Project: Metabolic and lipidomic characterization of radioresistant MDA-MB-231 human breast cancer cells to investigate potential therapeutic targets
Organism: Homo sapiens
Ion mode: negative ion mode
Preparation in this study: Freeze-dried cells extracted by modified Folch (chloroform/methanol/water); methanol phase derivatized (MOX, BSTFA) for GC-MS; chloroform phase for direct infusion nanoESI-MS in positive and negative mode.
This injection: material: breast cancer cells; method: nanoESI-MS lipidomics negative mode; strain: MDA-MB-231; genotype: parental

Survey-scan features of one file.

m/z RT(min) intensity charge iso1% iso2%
747.9 0.40 5.7e3 - - -
594.9 0.40 4.6e3 - - -
632.9 0.40 3.7e3 - - -
816.5 0.40 2.9e3 - - -
1038.4 0.40 2.6e3 - - -
865.6 0.40 2.4e3 - - -
1036.6 0.40 2.3e3 - - -
818.7 0.40 3.6e3 - - -
783.6 0.40 3.3e3 - - -
1060.1 0.40 2.7e3 - - -
510.7 0.41 4.2e3 - - -
591.7 0.41 3.4e3 - - -
510.4 0.41 3.1e3 - - -
883.6 0.41 2.7e3 1 66 -
589.0 0.41 4.5e3 - - -
615.3 0.41 2.8e3 - - -
1043.4 0.41 2.5e3 - - -
1036.9 0.41 2.4e3 - - -
789.3 0.41 5.7e3 - - -
557.6 0.41 4.2e3 - - -
550.2 0.41 3.8e3 - - -
615.1 0.41 3.3e3 - - -
556.5 0.41 3.1e3 - - -
805.7 0.41 2.7e3 - - -
1063.4 0.41 2.6e3 - - -
590.8 0.42 2.9e3 - - -
750.5 0.42 2.6e3 - - -
802.5 0.42 2.4e3 1 70 -
484.2 0.42 2.3e3 - - -
863.6 0.42 6.5e3 - - -
776.6 0.42 4.8e3 1 55 -
789.9 0.42 4.1e3 - - -
615.6 0.42 4.1e3 - - -
606.6 0.42 3.5e3 - - -
567.7 0.42 3.1e3 - - -
888.3 0.42 2.5e3 - - -
844.5 0.42 2.4e3 1 69 -
1066.3 0.42 2.4e3 - - -
812.6 0.42 2.3e3 - - -
806.4 0.42 3.4e3 - - -
883.6 0.42 3.2e3 - - -
639.9 0.42 3.1e3 - - -
749.6 0.42 3.1e3 - - -
722.5 0.42 3.0e3 - - -
757.5 0.42 2.8e3 - - -
819.7 0.42 2.3e3 - - -
590.1 0.42 4.3e3 - - -
568.4 0.42 4.1e3 1 50 -
578.6 0.42 3.8e3 - - -
589.1 0.42 3.8e3 - - -
596.2 0.42 6.2e3 - - -
808.3 0.42 4.4e3 - - -
550.0 0.42 4.1e3 - - -
613.3 0.42 3.6e3 - - -
540.1 0.42 3.2e3 - - -
581.1 0.42 3.2e3 - - -
889.5 0.42 3.0e3 - - -
1059.5 0.42 2.3e3 - - -
864.6 0.43 4.8e3 - - -
556.7 0.43 4.0e3 - - -
805.6 0.43 3.8e3 - - -
1037.6 0.43 3.0e3 1 79 -
837.3 0.43 2.8e3 - - -
766.5 0.43 2.4e3 1 79 -
836.6 0.43 4.4e3 1 67 -
577.2 0.43 3.1e3 - - -
762.5 0.43 3.1e3 - - -
615.2 0.43 3.0e3 - - -
1062.9 0.43 2.3e3 - - -
606.9 0.43 5.5e3 - - -
748.6 0.43 5.0e3 - - -
776.6 0.43 3.6e3 - - -
591.1 0.43 3.4e3 - - -
593.1 0.43 3.3e3 - - -
783.5 0.43 2.9e3 - - -
575.8 0.43 2.8e3 - - -
831.1 0.43 2.4e3 - - -
596.3 0.43 5.6e3 - - -
1041.5 0.43 3.1e3 1 82 -
746.6 0.43 3.0e3 - - -
1013.7 0.43 2.8e3 - - -
508.1 0.43 2.8e3 - - -
821.6 0.43 2.5e3 - - -
612.7 0.44 4.7e3 - - -
809.9 0.44 3.6e3 - - -
748.2 0.44 2.8e3 - - -
1040.7 0.44 2.8e3 - - -
750.5 0.44 2.6e3 - - -
1012.5 0.44 2.6e3 - - -
1088.9 0.44 2.5e3 1 76 -
778.5 0.44 2.4e3 - - -
792.5 0.44 2.4e3 - - -
630.2 0.44 2.3e3 - - -
594.8 0.44 5.4e3 - - -
861.6 0.44 5.4e3 - - -
558.0 0.44 4.2e3 - - -
549.0 0.44 2.9e3 - - -
757.7 0.44 2.6e3 - - -
552.1 0.44 3.8e3 - - -
719.6 0.44 3.2e3 - - -
523.1 0.44 2.4e3 - - -
583.7 0.44 5.0e3 - - -
1039.4 0.44 3.3e3 1 84 -
833.7 0.44 3.3e3 - - -
597.3 0.44 3.1e3 - - -
775.7 0.44 2.7e3 - - -
838.5 0.44 2.7e3 - - -
722.5 0.44 2.4e3 - - -
599.4 0.44 2.4e3 - - -
810.5 0.45 3.1e3 - - -
577.1 0.45 3.1e3 - - -
774.6 0.45 2.9e3 - - -
600.1 0.45 2.9e3 - - -
512.2 0.45 2.6e3 - - -
810.9 0.45 2.5e3 - - -
588.2 0.45 5.0e3 - - -
607.1 0.45 4.8e3 - - -
889.7 0.45 3.6e3 1 59 -
617.0 0.45 3.1e3 - - -
551.4 0.45 3.0e3 - - -
721.6 0.45 2.4e3 - - -
608.1 0.45 5.9e3 - - -
560.3 0.45 5.2e3 - - -
568.4 0.45 4.4e3 - - -
640.1 0.45 3.2e3 - - -
1065.7 0.45 2.9e3 - - -
507.2 0.45 2.8e3 - - -
588.9 0.45 4.2e3 - - -
844.6 0.45 3.0e3 - - -
1014.7 0.45 2.8e3 - - -
614.8 0.45 2.6e3 - - -
640.9 0.45 2.5e3 - - -
508.7 0.45 5.3e3 - - -
578.1 0.45 4.8e3 - - -
777.6 0.45 3.1e3 - - -
773.6 0.45 3.1e3 - - -
790.8 0.45 2.8e3 - - -
1038.6 0.45 2.5e3 - - -
820.5 0.45 2.5e3 - - -
886.8 0.46 5.1e3 - - -
1041.5 0.46 3.0e3 - - -
792.3 0.46 2.4e3 - - -
591.8 0.46 3.7e3 - - -
551.4 0.46 3.2e3 - - -
831.5 0.46 3.1e3 - - -
633.9 0.46 2.8e3 - - -
1066.7 0.46 2.6e3 - - -
639.5 0.46 2.3e3 - - -
613.0 0.46 4.2e3 - - -
557.2 0.46 4.0e3 - - -
834.5 0.46 3.6e3 - - -
806.5 0.46 3.6e3 - - -
750.6 0.46 3.2e3 - - -
578.6 0.46 2.9e3 - - -
1066.4 0.46 2.6e3 - - -
776.6 0.46 3.6e3 - - -
618.1 0.46 3.5e3 - - -
593.3 0.46 3.3e3 - - -
600.3 0.46 2.9e3 1 58 -
553.2 0.46 2.4e3 - - -
568.1 0.46 5.8e3 1 49 -
592.1 0.46 4.9e3 - - -
550.2 0.46 4.5e3 - - -
718.6 0.46 4.4e3 - - -
556.8 0.46 3.8e3 - - -
775.6 0.46 3.7e3 - - -
533.1 0.46 3.2e3 - - -
1012.5 0.46 2.3e3 - - -
582.2 0.47 5.0e3 - - -
863.8 0.47 5.0e3 - - -
761.7 0.47 4.4e3 - - -
889.6 0.47 3.8e3 1 45 -
791.5 0.47 2.8e3 - - -
598.2 0.47 2.8e3 - - -
626.2 0.47 2.7e3 - - -
1086.5 0.47 2.3e3 - - -
633.0 0.47 3.3e3 - - -
819.4 0.47 3.1e3 1 70 -
745.6 0.47 2.6e3 - - -
598.4 0.47 2.4e3 - - -
557.0 0.47 5.6e3 - - -
792.5 0.47 3.0e3 - - -
1014.4 0.47 2.5e3 - - -
622.2 0.47 2.4e3 - - -
1067.9 0.47 2.4e3 1 81 -
511.1 0.47 6.3e3 - - -
538.3 0.47 5.5e3 - - -
790.4 0.47 4.4e3 - - -
577.5 0.47 2.5e3 - - -
746.6 0.47 3.1e3 - - -
579.2 0.47 3.1e3 - - -
873.5 0.47 2.9e3 - - -
749.6 0.47 2.9e3 - - -
835.8 0.48 5.5e3 1 79 -
818.6 0.48 5.4e3 - - -
567.4 0.48 4.2e3 - - -
612.3 0.48 4.2e3 - - -
580.2 0.48 3.9e3 - - -
836.1 0.48 3.2e3 - - -
553.4 0.48 2.4e3 - - -
617.2 0.48 3.8e3 - - -
533.8 0.48 3.4e3 - - -
1060.7 0.48 2.5e3 - - -
804.5 0.48 2.3e3 - - -
640.5 0.48 2.3e3 - - -
761.2 0.48 5.6e3 - - -
615.9 0.48 5.4e3 - - -
785.2 0.48 5.0e3 - - -
612.8 0.48 4.4e3 - - -
540.2 0.48 3.7e3 - - -
621.1 0.48 2.8e3 - - -
550.7 0.48 2.8e3 - - -
746.5 0.48 2.7e3 - - -
624.2 0.48 2.7e3 - - -
872.6 0.48 2.4e3 - - -
883.8 0.48 2.4e3 - - -
607.7 0.48 4.5e3 - - -
1065.2 0.48 2.9e3 - - -
805.3 0.48 2.7e3 - - -
506.9 0.48 2.5e3 - - -
589.2 0.49 4.2e3 - - -
591.0 0.49 3.5e3 - - -
1067.3 0.49 2.8e3 - - -
1087.8 0.49 2.4e3 - - -
575.7 0.49 2.4e3 - - -
911.8 0.49 2.3e3 - - -
863.6 0.49 5.9e3 - - -
719.6 0.49 3.1e3 1 57 -
762.4 0.49 3.1e3 1 44 -
642.0 0.49 2.8e3 - - -
819.5 0.49 4.1e3 - - -
540.0 0.49 4.1e3 - - -
599.9 0.49 2.9e3 - - -
557.6 0.49 2.6e3 - - -
774.8 0.49 2.3e3 - - -
886.6 0.49 5.4e3 - - -
861.7 0.49 4.8e3 - - -
806.6 0.49 3.8e3 - - -
833.5 0.49 3.3e3 - - -
812.4 0.49 2.7e3 - - -
553.0 0.49 2.3e3 - - -
718.6 0.49 4.2e3 - - -
836.4 0.49 4.1e3 - - -
591.3 0.49 3.2e3 - - -
1066.1 0.49 2.8e3 - - -
577.3 0.49 2.3e3 - - -
567.7 0.50 3.2e3 - - -
1067.7 0.50 2.8e3 - - -
622.0 0.50 2.6e3 - - -
1014.5 0.50 2.6e3 1 80 -
634.2 0.50 2.5e3 - - -
785.1 0.50 6.0e3 - - -
807.4 0.50 5.4e3 - - -
580.4 0.50 4.0e3 - - -
533.2 0.50 3.8e3 - - -
864.6 0.50 3.7e3 - - -
835.0 0.50 3.2e3 - - -
810.6 0.50 2.9e3 - - -
762.7 0.50 2.7e3 - - -
838.4 0.50 2.7e3 - - -
630.5 0.50 2.6e3 - - -
538.0 0.50 6.0e3 - - -
808.0 0.50 5.3e3 - - -
761.9 0.50 3.9e3 1 35 -
600.0 0.50 3.1e3 - - -
783.6 0.50 2.8e3 - - -
750.6 0.50 2.8e3 - - -
594.8 0.50 4.4e3 - - -
615.1 0.50 2.4e3 - - -
551.0 0.50 4.1e3 - - -
507.1 0.50 3.2e3 - - -
757.6 0.50 2.9e3 - - -
811.5 0.50 2.6e3 - - -
789.6 0.51 5.5e3 - - -
620.4 0.51 2.4e3 - - -
596.3 0.51 5.3e3 - - -
509.7 0.51 4.0e3 - - -
774.6 0.51 3.6e3 - - -
634.7 0.51 2.8e3 - - -
1038.5 0.51 2.3e3 - - -
590.5 0.51 4.0e3 - - -
581.9 0.51 3.2e3 - - -
777.5 0.51 2.6e3 1 79 -
721.5 0.51 2.6e3 - - -
778.4 0.51 2.4e3 - - -
761.4 0.51 5.5e3 - - -
593.3 0.51 4.1e3 - - -
550.0 0.51 3.9e3 - - -
861.3 0.51 2.9e3 - - -
558.2 0.52 4.8e3 - - -
559.7 0.52 4.7e3 - - -
557.2 0.52 4.6e3 - - -
611.7 0.52 4.2e3 - - -
549.1 0.52 2.9e3 - - -
606.2 0.52 2.8e3 - - -
862.6 0.52 2.8e3 - - -
639.5 0.52 2.3e3 - - -
792.5 0.52 2.3e3 - - -
818.5 0.52 3.9e3 - - -
805.6 0.52 3.6e3 - - -
510.4 0.52 3.6e3 - - -
567.7 0.52 2.9e3 - - -
617.8 0.52 2.7e3 - - -
637.9 0.52 2.4e3 - - -
1063.4 0.52 2.5e3 - - -
816.4 0.52 2.5e3 - - -
835.6 0.52 5.5e3 - - -
836.0 0.52 4.2e3 - - -
590.6 0.52 4.1e3 - - -
804.4 0.52 2.9e3 - - -
512.2 0.52 2.9e3 - - -
548.0 0.52 2.5e3 - - -
613.5 0.52 2.5e3 - - -
540.4 0.52 2.5e3 - - -
622.9 0.52 2.4e3 - - -
807.7 0.52 6.1e3 1 73 -
748.6 0.52 4.4e3 - - -
618.0 0.52 3.2e3 - - -
746.5 0.52 2.9e3 - - -
745.6 0.52 2.6e3 - - -
596.6 0.53 4.3e3 - - -
588.2 0.53 4.2e3 - - -
600.5 0.53 2.3e3 - - -
620.1 0.53 2.3e3 - - -
863.7 0.53 6.4e3 1 62 21
576.1 0.53 4.0e3 - - -
614.1 0.53 3.4e3 - - -
612.1 0.53 5.0e3 - - -
510.2 0.53 3.6e3 - - -
808.8 0.53 3.6e3 - - -
810.3 0.53 3.4e3 - - -
1064.2 0.53 2.8e3 - - -
1063.9 0.53 2.4e3 - - -
539.3 0.53 5.9e3 - - -
612.9 0.53 4.3e3 - - -
598.2 0.53 2.9e3 - - -
508.2 0.53 2.8e3 - - -
745.6 0.53 2.4e3 - - -
568.2 0.53 5.7e3 - - -
888.5 0.53 3.8e3 - - -
590.3 0.53 3.4e3 - - -
1040.1 0.53 2.8e3 - - -
631.6 0.53 2.6e3 - - -
1014.5 0.53 2.3e3 - - -
589.0 0.54 4.8e3 - - -
630.9 0.54 2.8e3 - - -
1066.2 0.54 2.7e3 - - -
1037.5 0.54 2.6e3 - - -
616.0 0.54 5.4e3 1 40 -
552.2 0.54 3.6e3 - - -
719.6 0.54 3.0e3 - - -
838.6 0.54 2.9e3 1 55 -
812.4 0.54 2.6e3 - - -
836.8 0.54 2.6e3 - - -
807.5 0.54 5.6e3 - - -
589.9 0.54 4.3e3 - - -
587.6 0.54 3.1e3 - - -
830.7 0.54 2.5e3 - - -
749.5 0.54 3.1e3 - - -
630.9 0.54 2.9e3 - - -
576.4 0.54 2.5e3 - - -
626.4 0.54 2.4e3 - - -
1063.6 0.54 2.3e3 - - -
591.8 0.55 3.4e3 - - -
837.6 0.55 3.0e3 - - -
549.3 0.55 2.9e3 - - -
744.6 0.55 2.7e3 1 65 -
764.5 0.55 2.5e3 - - -
773.6 0.55 2.5e3 - - -
633.3 0.55 2.4e3 - - -
793.5 0.55 2.4e3 - - -
817.9 0.55 2.4e3 - - -
595.3 0.55 5.2e3 - - -
640.1 0.55 3.7e3 - - -
1041.8 0.55 3.2e3 1 50 -
774.6 0.55 3.0e3 - - -
722.5 0.55 2.8e3 - - -
810.7 0.55 2.7e3 1 75 -
777.6 0.55 2.5e3 - - -
1042.5 0.55 2.4e3 - - -
635.9 0.55 2.4e3 - - -
632.8 0.55 3.9e3 - - -
552.2 0.55 3.5e3 - - -
719.6 0.55 3.4e3 - - -
539.9 0.55 3.3e3 - - -
614.4 0.55 3.0e3 - - -
911.6 0.55 2.3e3 - - -
582.5 0.55 5.7e3 - - -
567.2 0.55 4.8e3 - - -
758.8 0.55 4.0e3 - - -
576.1 0.55 3.6e3 - - -
810.8 0.55 2.7e3 1 75 -
569.2 0.55 2.6e3 1 58 -
610.8 0.55 6.4e3 - - -
596.1 0.55 5.7e3 - - -
758.3 0.55 4.6e3 - - -
612.4 0.55 4.6e3 1 57 -
1038.6 0.55 3.4e3 - - -
621.2 0.55 2.4e3 - - -
539.1 0.56 6.4e3 - - -
